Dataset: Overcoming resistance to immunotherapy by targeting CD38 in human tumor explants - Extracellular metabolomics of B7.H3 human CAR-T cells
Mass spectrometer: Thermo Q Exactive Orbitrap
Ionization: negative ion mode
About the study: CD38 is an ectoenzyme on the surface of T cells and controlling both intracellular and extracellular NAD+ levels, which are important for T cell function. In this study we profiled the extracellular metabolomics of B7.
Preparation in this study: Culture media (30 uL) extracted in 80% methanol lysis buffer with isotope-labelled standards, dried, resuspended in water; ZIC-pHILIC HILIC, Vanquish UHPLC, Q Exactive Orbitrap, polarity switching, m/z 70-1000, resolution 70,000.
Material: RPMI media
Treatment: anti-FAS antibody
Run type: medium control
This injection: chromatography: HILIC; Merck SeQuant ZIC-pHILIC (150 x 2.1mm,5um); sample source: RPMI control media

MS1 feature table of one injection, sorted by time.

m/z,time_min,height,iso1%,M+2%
188.062,4.45,5.4e5,-,-
389.058,4.45,4.4e5,23,-
240.085,4.45,4.1e5,-,-
455.075,4.45,3.0e5,26,-
507.073,4.45,2.5e5,-,-
96.009,4.45,2.3e5,-,-
307.083,4.45,2.2e5,-,-
137.072,4.46,2.4e6,9,-
73.029,4.46,1.8e6,-,-
230.132,4.46,6.2e5,-,-
231.141,4.46,3.2e5,-,-
465.181,4.46,2.7e5,-,-
220.107,4.46,2.6e5,-,-
217.108,4.46,2.2e5,-,-
221.093,4.48,2.1e5,-,-
329.094,4.54,8.5e5,-,-
395.066,4.54,3.4e5,-,-
189.004,4.56,2.0e6,-,-
211.024,4.56,6.0e5,-,-
144.103,4.56,5.5e5,-,-
177.040,4.56,5.3e5,-,-
379.015,4.56,3.1e5,-,-
239.076,4.56,2.3e5,-,-
86.025,4.56,2.2e5,-,-
374.087,4.58,6.7e5,-,-
114.056,4.58,2.5e5,-,-
541.112,4.60,2.1e6,-,-
117.019,4.60,1.4e6,-,-
145.014,4.60,8.3e5,-,-
218.054,4.60,2.6e5,-,-
115.070,4.62,1.1e6,-,-
333.063,4.62,3.4e5,-,-
113.048,4.66,4.8e5,-,-
147.045,4.68,9.1e5,-,-
210.040,4.68,6.9e5,-,-
315.035,4.68,6.5e5,19,-
165.040,4.68,4.6e5,-,-
232.924,4.68,4.2e5,-,-
228.138,4.68,4.2e5,-,-
166.051,4.68,3.5e5,-,-
